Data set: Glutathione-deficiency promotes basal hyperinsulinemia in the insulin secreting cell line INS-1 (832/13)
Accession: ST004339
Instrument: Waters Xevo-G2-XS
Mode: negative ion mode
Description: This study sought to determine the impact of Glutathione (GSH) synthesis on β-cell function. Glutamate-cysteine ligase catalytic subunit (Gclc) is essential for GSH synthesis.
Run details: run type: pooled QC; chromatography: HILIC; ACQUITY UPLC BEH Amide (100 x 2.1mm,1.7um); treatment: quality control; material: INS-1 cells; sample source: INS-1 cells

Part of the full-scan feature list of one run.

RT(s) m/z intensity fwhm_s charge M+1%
27 205.159 1.4e4 2 - -
27 523.184 1.4e4 2 1 26
27 272.120 1.3e4 2 - -
27 167.037 1.2e4 4 - -
27 253.090 1.2e4 2 - -
27 345.129 6.9e3 3 - -
27 196.019 5.2e3 2 - -
27 230.012 4.4e4 2 - -
27 287.143 2.7e4 2 2 28
27 183.259 1.6e4 3 - -
27 979.489 1.5e4 2 1 52
27 480.287 8.3e3 4 - -
27 117.033 7.8e3 2 - -
27 133.064 6.5e3 2 - -
28 299.469 5.2e4 1 - -
28 269.085 4.9e4 1 - -
28 585.365 1.6e4 2 - -
28 281.141 4.5e4 2 - -
28 379.156 3.5e4 2 1 19
28 895.563 3.0e4 2 1 50
28 365.140 2.7e4 3 1 21
28 451.199 1.4e4 5 - -
28 893.543 7.0e3 1 - -
28 416.158 5.6e3 1 - -
28 867.531 6.1e4 2 1 47
28 353.181 6.0e4 1 1 17
28 869.542 3.8e4 2 1 42
28 543.318 3.4e4 2 - -
28 391.252 2.4e4 2 - -
28 1197.762 2.3e4 2 1 78
28 1119.712 9.7e3 2 1 80
28 315.136 9.5e3 1 - -
28 1172.758 7.6e3 2 - -
28 549.272 7.2e3 1 - -
28 865.511 6.9e3 2 - -
29 217.016 8.0e4 2 - -
29 1135.707 6.8e4 2 1 62
29 1133.695 6.0e4 2 1 69
29 987.622 5.0e4 2 1 56
29 363.220 4.4e4 2 - -
29 843.529 4.3e4 2 1 50
29 543.055 4.3e4 2 1 29
29 641.092 4.2e4 2 1 35
29 985.607 4.1e4 2 1 63
29 839.501 3.0e4 2 - -
29 841.512 3.0e4 2 1 45
29 961.607 2.5e4 2 1 62
29 911.570 2.2e4 2 1 71
29 815.497 1.9e4 2 - -
29 557.109 1.4e4 1 - -
29 951.575 1.2e4 1 1 63
29 643.312 1.1e4 3 - -
29 697.434 8.5e3 3 - -
29 112.985 8.5e3 1 - -
29 566.351 8.1e3 3 - -
29 701.059 7.7e3 1 - -
29 847.559 7.3e3 1 - -
29 846.543 6.6e3 1 - -
29 607.400 6.6e3 1 - -
29 1132.685 6.4e3 1 - -
29 854.519 5.2e3 1 - -
29 433.263 9.4e4 2 - -
29 559.087 7.0e4 1 1 33
29 615.376 6.3e4 2 1 30
29 461.052 6.1e4 2 1 28
29 929.579 5.6e4 1 1 56
29 515.289 5.6e4 2 1 22
29 711.444 5.0e4 3 1 39
29 821.545 5.0e4 2 1 41
29 819.529 4.7e4 2 - -
29 253.093 4.2e4 1 - -
29 1149.692 3.6e4 1 1 70
29 641.314 3.2e4 3 - -
29 459.326 3.1e4 2 - -
29 788.977 2.5e4 1 - -
29 409.309 2.1e4 2 - -
29 817.509 1.7e4 2 - -
29 619.055 1.6e4 2 - -
29 881.523 1.1e4 2 - -
29 589.447 9.8e3 1 - -
29 242.012 9.0e3 2 - -
29 883.531 7.7e3 1 - -
29 945.571 7.0e3 1 - -
29 335.188 9.1e4 1 1 16
29 241.054 5.5e4 2 - -
29 236.095 4.6e4 2 - -
29 859.534 4.0e4 1 1 51
29 548.064 3.7e4 1 - -
29 274.126 3.2e4 2 - -
29 379.050 2.9e4 2 - -
29 791.498 2.8e4 2 - -
29 477.084 2.6e4 2 - -
29 296.140 2.5e4 2 - -
29 228.983 2.1e4 2 - -
29 407.247 2.1e4 1 - -
29 469.036 2.0e4 2 - -
29 669.346 1.7e4 2 - -
29 569.240 1.1e4 2 - -
29 858.524 9.8e3 2 - -
29 614.303 8.5e3 2 - -
